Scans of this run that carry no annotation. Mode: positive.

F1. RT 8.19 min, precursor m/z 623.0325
125.9924:4; 247.9288:4; 287.9462:6; 289.9417:8; 290.9235:4; 291.9393:5; 311.9489:4; 329.9561:4; 331.9553:13; 333.9490:4; 351.9607:15; 352.9450:5; 353.9562:6; 371.9690:5; 373.9641:6; 393.9695:23; 395.9617:6; 413.9738:15; 415.9733:15; 455.9890:23; 457.9848:8; 475.9948:25; 477.9900:42; 478.9870:4; 540.0070:100; 541.0063:11; 558.0181:35; 623.0338:78

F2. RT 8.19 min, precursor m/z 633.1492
167.0558:4; 223.0627:5; 224.0667:5; 225.0580:3; 227.0253:2; 227.0490:5; 268.9858:2; 281.0509:2; 284.9704:2; 285.0125:5; 286.0137:3; 287.0057:5; 288.0090:2; 299.0619:5; 301.0561:9; 302.0554:2; 305.0153:2; 312.7668:2; 355.0697:8; 356.0709:3; 357.0623:6; 358.0636:3; 359.0193:2; 360.0372:2; 372.0925:2; 373.0900:2; 631.4304:2; 633.1521:100

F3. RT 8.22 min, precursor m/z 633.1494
167.0598:10; 221.1422:3; 223.0640:6; 224.0676:5; 225.0556:9; 227.0510:4; 266.9939:4; 269.0031:3; 285.0129:5; 286.0153:7; 286.9998:8; 299.0636:14; 301.0644:12; 303.0161:6; 355.0714:8; 356.0705:14; 357.0687:11; 358.0719:11; 359.0324:3; 359.0641:4; 360.0371:7; 360.2730:3; 361.0268:6; 372.1077:5; 373.0957:4; 376.0815:3; 429.1027:5; 633.1494:100

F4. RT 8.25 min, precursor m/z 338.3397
256.2631:100; 257.2662:16; 338.3407:16

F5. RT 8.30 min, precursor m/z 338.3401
102.0925:3; 256.2627:100; 257.2670:16; 338.3399:14

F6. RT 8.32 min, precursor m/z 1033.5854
97.0322:2; 129.0784:2; 142.0602:2; 144.0919:2; 159.1227:2; 161.0818:2; 163.0765:2; 174.1368:3; 201.1629:4; 215.0990:2; 243.1701:2; 313.2394:2; 331.1771:2; 359.2473:2; 360.2609:3; 365.0900:2; 385.2066:2; 385.2750:4; 603.4531:2; 705.3538:10; 706.3498:3; 707.3486:2; 731.3585:21; 732.3588:10; 733.3862:2; 871.5275:3; 872.5192:3; 1033.5889:100

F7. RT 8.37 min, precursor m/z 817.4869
97.0320:2; 105.0669:1; 119.0864:1; 145.0505:1; 159.1199:1; 161.1299:1; 185.0416:2; 243.0831:3; 331.2180:1; 332.2319:1; 359.2531:2; 493.2820:1; 515.2606:30; 516.2651:8; 517.2707:2; 543.2919:26; 544.2965:10; 817.4869:100

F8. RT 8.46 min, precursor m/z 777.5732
97.0681:4; 119.0894:4; 121.1040:4; 124.0891:5; 133.1119:7; 151.0746:4; 157.1000:6; 159.1197:5; 161.0883:5; 168.0594:4; 175.1474:7; 177.1304:9; 178.0987:5; 184.0753:18; 197.0634:4; 201.1669:4; 226.0987:4; 241.1907:4; 269.1025:4; 284.8032:6; 333.2361:5; 355.0664:6; 393.2638:5; 492.3425:4; 774.5788:5; 775.5490:7; 775.5939:16; 777.5696:100

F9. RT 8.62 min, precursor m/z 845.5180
97.0304:6; 104.1161:4; 105.0740:3; 124.0957:3; 131.0883:3; 135.1247:5; 140.0673:3; 184.0695:12; 185.0379:3; 185.1321:3; 203.0502:4; 243.0793:3; 243.1748:3; 284.8149:3; 293.2132:3; 295.1123:3; 333.2441:4; 355.2955:3; 361.2036:3; 425.3160:3; 517.2729:24; 518.2894:4; 543.2960:26; 544.2975:13; 569.3044:14; 570.2995:3; 707.1713:5; 845.5185:100

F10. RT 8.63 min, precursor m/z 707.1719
167.0565:4; 223.0627:4; 224.0644:3; 225.0578:5; 226.0469:2; 227.0424:1; 228.0301:1; 283.0470:1; 285.0031:3; 286.0074:2; 287.0110:2; 299.0607:3; 300.0613:2; 301.0603:6; 343.0165:2; 355.0701:7; 356.0660:5; 357.0674:8; 358.0595:3; 359.0271:4; 360.0320:4; 361.0257:4; 362.0179:1; 372.0986:2; 375.0770:1; 430.0948:2; 431.0788:1; 707.1675:100

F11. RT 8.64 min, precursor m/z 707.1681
149.0433:1; 167.0564:2; 223.0652:4; 224.0654:3; 225.0490:6; 227.0362:2; 285.0082:5; 286.0075:1; 287.0045:2; 288.0092:1; 299.0637:5; 300.0612:5; 301.0577:6; 302.0657:2; 305.0307:1; 343.0211:2; 355.0698:7; 356.0717:5; 357.0660:10; 358.0681:3; 359.0276:4; 359.0643:2; 360.0267:4; 361.0287:5; 372.0969:1; 373.0863:2; 375.0724:1; 707.1703:100

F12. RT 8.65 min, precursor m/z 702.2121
149.0446:12; 167.0538:18; 223.0626:63; 224.0686:9; 225.0409:43; 226.0458:6; 281.0487:12; 285.0090:43; 286.0097:11; 287.0057:5; 297.0812:13; 299.0626:97; 300.0618:16; 301.0607:14; 303.0169:9; 341.0193:6; 355.0677:100; 356.0718:42; 357.0675:12; 359.0258:57; 360.0294:22; 361.0282:13; 371.1004:16; 372.1008:11; 373.0913:12; 374.0864:9; 429.0859:11; 430.0863:8

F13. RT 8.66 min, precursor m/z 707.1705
123.0837:5; 123.1183:4; 141.0891:4; 156.1152:5; 162.9128:5; 186.0498:5; 193.1208:5; 225.0463:6; 285.0160:5; 285.2556:7; 286.9985:6; 288.0060:5; 299.0651:16; 300.0589:4; 305.0266:5; 316.0825:4; 333.1252:4; 355.0702:11; 356.0825:5; 357.0648:22; 358.0711:5; 359.0300:7; 359.0773:4; 361.0148:12; 431.0806:6; 439.2065:4; 545.4689:4; 707.1713:100

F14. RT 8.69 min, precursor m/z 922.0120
132.0995:4; 145.1041:3; 181.1591:3; 203.8707:4; 204.9687:5; 210.1798:4; 248.0777:4; 264.8340:3; 268.8239:3; 272.2113:4; 335.2220:6; 352.7942:3; 354.0496:4; 406.2296:3; 443.0414:5; 465.2232:4; 599.4990:4; 610.3882:4; 639.4284:4; 789.9687:4; 917.7918:4; 919.6329:14; 922.0162:100

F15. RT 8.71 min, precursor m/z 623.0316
269.9349:6; 287.9455:4; 289.9422:7; 290.9331:5; 291.9385:6; 331.9525:12; 333.9473:5; 349.9662:5; 351.9574:9; 352.9442:5; 353.9571:6; 373.9624:5; 391.9717:4; 393.9696:27; 395.9664:4; 411.9829:4; 413.9750:16; 415.9732:16; 455.9865:24; 457.9842:6; 475.9936:27; 477.9903:48; 478.9904:5; 540.0062:100; 541.0087:11; 558.0187:32; 559.0199:4; 623.0314:93

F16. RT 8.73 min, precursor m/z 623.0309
125.9927:5; 204.9726:4; 247.9328:4; 269.9393:4; 287.9480:6; 289.9439:8; 290.9253:6; 291.9381:4; 309.9486:5; 329.9552:6; 331.9527:11; 333.9513:4; 351.9601:11; 353.9568:6; 373.9626:5; 393.9695:23; 413.9768:15; 415.9711:14; 455.9872:21; 457.9833:7; 475.9915:22; 477.9871:41; 478.9844:5; 540.0049:100; 541.0092:16; 558.0153:35; 559.0143:4; 623.0316:82

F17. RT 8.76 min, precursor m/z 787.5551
123.0799:4; 132.1060:7; 146.0564:5; 156.1131:5; 178.9010:4; 184.0750:22; 185.1320:3; 186.8896:3; 190.9005:7; 215.1136:4; 227.1357:4; 277.2116:4; 282.8147:4; 284.8187:11; 285.8034:6; 367.3846:4; 500.3969:4; 535.4039:5; 558.3052:5; 619.5301:3; 787.5515:100

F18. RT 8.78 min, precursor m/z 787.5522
97.1016:5; 121.1026:5; 124.0727:6; 179.0240:5; 184.0702:17; 184.8822:6; 195.0015:4; 257.1848:4; 284.8135:4; 285.8154:9; 302.8198:8; 325.1093:4; 379.0351:5; 381.1825:4; 405.3123:6; 433.1888:5; 441.2806:5; 452.7006:4; 785.1819:5; 787.5615:100

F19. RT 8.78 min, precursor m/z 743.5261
111.1210:6; 147.0774:4; 160.9447:4; 184.0709:3; 188.9092:7; 193.1134:4; 195.0054:4; 217.0443:5; 218.0494:3; 219.2060:4; 223.0881:4; 239.9593:4; 299.0599:6; 301.0237:4; 340.1380:3; 343.7908:4; 345.2383:4; 349.1732:3; 359.0757:4; 385.7452:4; 418.9934:4; 428.3577:3; 457.2859:4; 572.5193:4; 579.1408:3; 587.3429:3; 743.5255:100

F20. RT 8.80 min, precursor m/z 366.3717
102.0923:4; 284.2931:100; 285.2948:18; 366.3696:13

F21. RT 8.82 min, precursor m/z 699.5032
115.0145:2; 149.0654:2; 163.1124:2; 197.0981:2; 210.0749:2; 223.0383:3; 227.0441:2; 240.0469:2; 261.9604:2; 267.1136:2; 280.1120:2; 284.9978:3; 285.8046:2; 299.0582:6; 313.2751:2; 341.0117:4; 355.0654:2; 355.1206:2; 359.0314:2; 360.0217:2; 365.1128:2; 391.1371:2; 426.2103:2; 451.3051:3; 499.3212:4; 699.5011:100

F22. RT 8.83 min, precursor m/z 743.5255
95.0838:4; 107.0644:5; 136.1176:4; 152.0533:5; 184.0741:6; 191.1784:5; 194.9956:7; 206.9760:4; 217.1596:4; 218.1891:4; 225.0430:6; 240.0970:4; 245.1031:5; 258.0438:4; 277.2278:4; 283.1236:4; 284.8123:7; 287.9831:4; 295.1556:5; 303.8173:5; 362.7967:5; 405.3292:5; 435.3356:4; 477.1278:4; 497.1781:4; 665.4624:5; 740.5002:6; 743.5285:100

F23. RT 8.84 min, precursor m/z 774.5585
121.1041:2; 123.0448:2; 132.0956:2; 175.1480:2; 177.0509:2; 178.1157:2; 179.1055:3; 185.0386:2; 189.1612:2; 201.0315:2; 203.0563:2; 237.0848:2; 240.8772:2; 253.1893:2; 257.1584:2; 284.8138:5; 285.7906:2; 294.2008:2; 299.1625:2; 313.1654:2; 346.2715:3; 355.0766:2; 356.0562:2; 432.2483:2; 495.3084:2; 522.3192:2; 612.4797:2; 774.5482:100

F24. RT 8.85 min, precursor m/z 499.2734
105.0742:9; 137.1348:6; 162.9115:8; 164.9141:7; 170.1123:6; 171.0139:8; 183.1504:7; 193.1957:6; 284.8098:12; 293.1592:6; 355.0856:8; 409.3310:6; 447.1420:7; 497.3777:10; 499.2703:100

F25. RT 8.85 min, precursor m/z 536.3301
147.1171:4; 177.0096:4; 253.0412:83; 254.0430:13; 271.0486:4; 281.2943:4; 282.2794:11; 309.1024:100; 310.1079:23; 327.1154:3; 365.1675:86; 366.1701:20; 383.1754:3; 421.2238:9; 499.2732:4

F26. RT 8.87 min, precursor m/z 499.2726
111.0657:5; 155.0967:5; 171.0129:7; 174.1274:6; 179.0736:5; 181.0938:9; 184.8884:5; 193.0882:7; 198.1885:7; 230.2449:5; 313.1792:5; 442.8318:6; 497.3961:100; 499.2764:37

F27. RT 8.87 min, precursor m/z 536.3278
147.1134:3; 151.1526:3; 208.0481:3; 219.1374:3; 225.0421:8; 253.0415:88; 254.0470:11; 282.2771:27; 294.0772:4; 299.3104:3; 309.1023:100; 310.1087:14; 312.0994:3; 327.1102:4; 336.7925:3; 363.1743:4; 365.1670:77; 366.1715:15; 367.1768:4; 383.1804:3; 421.2304:6

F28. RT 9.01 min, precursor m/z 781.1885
167.0562:4; 184.0757:5; 207.0350:3; 223.0618:7; 225.0543:6; 281.0505:3; 283.0457:2; 285.0063:4; 286.0072:3; 287.0095:7; 299.0628:12; 300.0605:8; 301.0609:9; 355.0710:15; 356.0718:12; 357.0679:18; 358.0665:4; 359.0283:10; 360.0310:6; 361.0237:5; 371.0961:6; 372.1067:5; 373.0990:3; 429.0901:3; 430.0907:3; 431.0822:3; 432.0899:2; 781.1882:100

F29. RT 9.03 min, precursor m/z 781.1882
167.0577:8; 168.0568:2; 223.0659:10; 224.0624:4; 225.0599:6; 227.0391:5; 285.0085:7; 286.0044:3; 287.0088:5; 297.0840:2; 299.0595:9; 300.0616:8; 301.0582:9; 355.0687:17; 356.0713:12; 357.0657:15; 358.0606:4; 359.0289:7; 360.0292:5; 361.0273:6; 362.0274:4; 371.1025:4; 372.1005:5; 373.0832:3; 429.0863:3; 430.0833:2; 431.0882:2; 781.1907:100

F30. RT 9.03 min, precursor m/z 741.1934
149.0460:12; 167.0549:54; 168.0564:7; 221.0865:10; 225.0412:27; 226.0395:6; 239.0949:37; 240.0898:6; 241.0914:5; 281.0485:15; 283.0406:6; 285.0082:13; 299.0604:100; 300.0624:21; 301.0581:16; 302.0559:5; 341.0063:5; 344.9768:24; 345.9752:6; 355.0687:19; 356.0711:6; 357.0644:5; 359.0270:61; 360.0219:13; 361.0279:10; 415.0390:19; 416.0370:5; 429.0912:5

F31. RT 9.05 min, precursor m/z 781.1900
184.0707:23; 190.9032:6; 223.0597:13; 224.0633:6; 225.0675:5; 227.2030:6; 283.1537:6; 285.0057:5; 286.0118:6; 294.2502:6; 299.0632:9; 300.0634:10; 301.0433:9; 301.0678:11; 349.0974:6; 355.0677:14; 356.0656:13; 357.0668:15; 358.0594:8; 359.0245:19; 360.0260:8; 361.0335:10; 367.1770:5; 372.0966:7; 374.0996:9; 431.0883:10; 447.1171:6; 781.1943:100

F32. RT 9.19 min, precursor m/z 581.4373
100.0644:5; 111.0477:5; 149.0508:4; 164.1478:4; 187.1591:5; 198.0605:5; 202.1042:5; 213.1605:4; 218.1285:4; 225.1103:4; 269.1602:4; 281.2933:4; 282.2908:6; 285.2068:4; 293.1743:4; 296.2564:7; 299.1980:4; 310.3102:5; 317.1161:5; 320.2271:16; 351.1743:6; 353.2703:4; 410.1924:4; 461.3906:4; 561.2183:4; 562.5095:4; 579.4507:7; 581.4396:100

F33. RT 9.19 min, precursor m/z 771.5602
101.0731:6; 115.0323:5; 125.0242:4; 142.1248:4; 178.0929:4; 184.0721:8; 191.0582:4; 233.0400:4; 238.8287:5; 257.2060:4; 268.0902:4; 272.9148:4; 300.8839:4; 311.1755:5; 348.2489:6; 351.1421:5; 402.0833:4; 416.3630:4; 436.1023:5; 439.2560:4; 471.2305:4; 494.3721:4; 500.8680:4; 558.4800:4; 577.1200:4; 642.4918:5; 771.5612:100

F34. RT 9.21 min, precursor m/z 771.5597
104.1047:6; 107.9589:5; 132.0849:4; 137.0598:5; 191.9111:5; 193.1182:5; 195.0000:6; 209.1538:4; 242.8523:4; 251.0879:5; 254.1039:5; 278.8110:4; 336.2742:4; 339.0254:4; 339.2588:4; 355.0648:5; 477.1863:5; 533.1014:4; 584.4771:4; 681.0194:13; 771.5587:100

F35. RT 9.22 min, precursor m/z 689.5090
97.1045:5; 141.1231:6; 163.1464:7; 177.1626:8; 183.0777:6; 188.9117:5; 190.9024:10; 191.1476:5; 191.9056:7; 301.1402:6; 322.1355:6; 344.7578:5; 353.2646:8; 354.2686:5; 421.2677:6; 435.2823:20; 436.3009:5; 481.2196:5; 547.4866:6; 584.4568:7; 602.4502:7; 602.4796:11; 603.4839:8; 629.4774:5; 660.4709:7; 671.4920:7; 672.4957:6; 689.5039:100

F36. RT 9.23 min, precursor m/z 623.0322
269.9325:6; 287.9471:5; 289.9403:9; 290.9252:6; 291.9402:5; 309.9532:5; 329.9555:4; 331.9530:12; 333.9463:6; 349.9675:5; 351.9623:10; 353.9536:5; 373.9695:5; 393.9691:27; 395.9659:7; 413.9761:16; 415.9702:17; 416.9508:7; 455.9868:21; 457.9806:6; 475.9929:29; 477.9882:35; 478.9868:6; 540.0061:100; 541.0060:12; 558.0190:31; 559.0154:6; 623.0331:90

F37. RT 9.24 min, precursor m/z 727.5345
145.0855:3; 163.0972:4; 197.1776:3; 218.0619:4; 224.1092:4; 240.8732:4; 277.1456:4; 284.8192:7; 311.8082:3; 319.2246:3; 326.1257:3; 419.3630:3; 454.1613:3; 499.3172:3; 555.4759:3; 561.4855:4; 567.3322:3; 572.2983:3; 670.5520:3; 725.5173:6; 727.5335:100

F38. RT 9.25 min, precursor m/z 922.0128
124.0908:5; 150.0623:6; 155.1082:6; 190.9021:12; 197.1197:9; 223.1994:7; 237.1042:6; 238.8983:6; 289.8854:6; 298.7962:6; 353.2493:6; 373.9274:6; 391.2766:5; 435.3401:5; 483.3291:5; 570.4915:7; 634.3495:6; 922.0127:100

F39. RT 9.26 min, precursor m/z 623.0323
125.9919:4; 245.9362:4; 248.9759:4; 287.9483:7; 289.9415:12; 291.9365:5; 329.9567:4; 331.9530:15; 333.9510:4; 351.9592:10; 352.9428:5; 371.9654:5; 373.9592:5; 393.9680:23; 395.9692:5; 413.9775:16; 415.9695:16; 416.9642:4; 455.9865:27; 457.9796:7; 475.9910:25; 477.9880:44; 478.9901:5; 540.0056:100; 541.0068:12; 558.0167:31; 559.0184:5; 623.0321:89

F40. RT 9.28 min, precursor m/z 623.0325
125.9897:4; 247.9308:4; 269.9353:5; 287.9467:4; 289.9448:9; 290.9274:4; 292.9244:4; 329.9510:4; 331.9548:13; 333.9464:4; 351.9607:11; 353.9547:5; 373.9670:4; 391.9775:4; 393.9726:29; 395.9700:5; 413.9767:13; 415.9707:16; 455.9868:24; 457.9854:9; 475.9950:26; 477.9902:40; 478.9933:4; 540.0054:100; 541.0121:13; 558.0185:36; 559.0181:5; 623.0306:89

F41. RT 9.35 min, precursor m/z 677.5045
107.9667:5; 119.0825:8; 128.0315:18; 203.1933:6; 227.0057:5; 227.0370:6; 247.2522:8; 257.0967:7; 269.1063:7; 284.1192:6; 284.7875:5; 335.2726:9; 416.1259:6; 421.2726:8; 435.2813:17; 462.1371:5; 471.2628:7; 537.2587:5; 549.3127:5; 574.5085:6; 590.4825:31; 591.4618:9; 615.4888:6; 659.3922:6; 659.4964:6; 674.5106:5; 675.4993:13; 677.5092:100

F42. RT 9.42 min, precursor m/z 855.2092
167.0572:4; 190.9020:3; 223.0582:6; 225.0394:5; 225.0637:6; 227.0330:4; 285.0115:13; 286.0099:7; 287.0086:5; 297.0848:5; 299.0615:22; 300.0604:9; 301.0616:8; 355.0699:30; 356.0724:23; 357.0675:23; 358.0659:6; 359.0298:11; 360.0327:9; 361.0321:9; 371.0955:7; 372.1015:6; 373.0919:10; 374.0942:5; 429.0905:7; 430.0876:11; 431.0811:4; 855.2085:100

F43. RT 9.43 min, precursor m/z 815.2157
149.0447:15; 150.0440:5; 167.0540:38; 221.0836:9; 225.0424:34; 239.0944:59; 240.0953:14; 281.0504:19; 283.0327:6; 285.0117:46; 286.0096:10; 299.0611:100; 300.0623:26; 301.0557:6; 344.9733:13; 345.9954:5; 355.0703:78; 356.0717:19; 357.0652:21; 359.0289:21; 360.0268:18; 361.0265:9; 373.0783:11; 415.0362:24; 416.0360:9; 418.9946:14; 429.0873:14; 489.0493:6

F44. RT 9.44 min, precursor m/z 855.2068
167.0565:7; 190.9062:9; 223.0630:12; 224.0683:10; 225.0451:9; 281.0518:4; 285.0091:7; 287.0169:9; 299.0581:19; 300.0618:8; 301.0588:7; 355.0684:28; 356.0664:22; 357.0656:18; 358.0713:6; 359.0282:12; 360.0258:14; 361.0266:18; 362.0201:6; 371.1031:9; 372.1060:11; 373.0909:7; 375.0856:5; 429.0894:6; 430.0876:6; 431.0826:7; 432.0816:8; 855.2097:100

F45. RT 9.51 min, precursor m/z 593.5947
129.0702:4; 148.9236:4; 180.8761:4; 184.8911:5; 253.0285:4; 281.2826:5; 282.2746:5; 305.1437:4; 309.3282:16; 310.3109:100; 311.3118:35; 312.3191:4; 327.1464:4; 327.3344:15; 328.3440:7; 425.1118:5; 550.0448:4; 550.4733:5

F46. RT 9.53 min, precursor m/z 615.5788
135.1212:6; 148.0285:6; 164.9149:5; 174.9930:5; 189.0131:6; 190.8854:6; 192.1438:6; 210.8931:5; 233.0828:9; 258.7719:6; 277.1119:6; 285.2851:6; 308.2694:5; 317.0829:6; 324.0767:6; 328.1978:5; 431.9683:5; 449.0465:5; 449.1797:5; 559.5293:5; 612.4971:8; 613.2178:6; 613.4877:5; 615.5761:100

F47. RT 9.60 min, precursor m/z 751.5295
99.0432:6; 107.9657:7; 133.0843:7; 135.1129:7; 192.9778:6; 203.0569:10; 219.0460:7; 239.2333:9; 251.0986:7; 311.2331:6; 311.3184:8; 341.2689:9; 343.1784:8; 359.2107:8; 373.0192:6; 392.3888:6; 467.1553:6; 495.2973:10; 496.2800:10; 497.3009:30; 559.4010:8; 581.3385:6; 610.2252:6; 736.6350:6; 751.5328:100

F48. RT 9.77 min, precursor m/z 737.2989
111.0787:6; 146.9997:5; 162.9005:5; 189.0638:5; 190.0923:4; 221.1230:5; 232.1695:4; 233.1977:4; 234.9818:6; 261.1478:6; 309.1313:5; 319.1600:6; 345.1371:11; 352.8806:4; 415.0400:5; 437.1777:5; 457.2525:22; 458.2579:9; 483.2399:5; 566.4650:4; 569.3829:100; 570.3868:69; 571.3801:11; 665.3486:5

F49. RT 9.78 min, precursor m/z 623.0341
125.9914:6; 204.9769:6; 246.9182:4; 248.9247:5; 289.9439:13; 290.9251:5; 291.9384:6; 292.9208:5; 329.9554:5; 331.9469:6; 349.9605:6; 351.9593:12; 353.9555:12; 393.9719:25; 395.9668:7; 413.9749:21; 415.9723:27; 455.9854:20; 456.9864:5; 457.9827:8; 475.9928:31; 477.9933:40; 478.9659:5; 493.9967:5; 540.0074:100; 541.0090:8; 558.0184:30; 623.0296:70

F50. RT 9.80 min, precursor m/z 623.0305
204.9777:7; 245.9382:5; 269.9348:7; 274.9297:6; 289.9427:9; 290.9249:7; 291.9319:6; 311.9431:5; 329.9547:5; 331.9586:19; 333.9483:6; 351.9582:19; 353.9559:10; 393.9713:35; 395.9691:5; 413.9728:18; 415.9731:12; 435.9786:5; 455.9858:29; 456.9846:6; 457.9878:11; 475.9949:31; 477.9903:39; 478.9842:8; 540.0083:96; 541.0064:12; 558.0187:31; 623.0300:100

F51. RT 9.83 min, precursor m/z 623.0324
186.9662:7; 204.9735:9; 269.9366:9; 274.9303:7; 287.9478:9; 289.9421:9; 290.9307:6; 291.9379:7; 331.9481:19; 349.9616:11; 351.9545:6; 352.9446:6; 353.9569:12; 393.9687:40; 394.9809:6; 395.9606:7; 413.9758:17; 415.9731:18; 455.9876:25; 456.9960:6; 475.9908:28; 477.9879:35; 478.9907:8; 540.0069:100; 541.0016:11; 558.0178:38; 559.0209:6; 623.0295:93

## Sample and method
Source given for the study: Coral
Mass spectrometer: Q Exactive
Study: Coral Organelles
Keywords: Coral, non-targted metabolomics
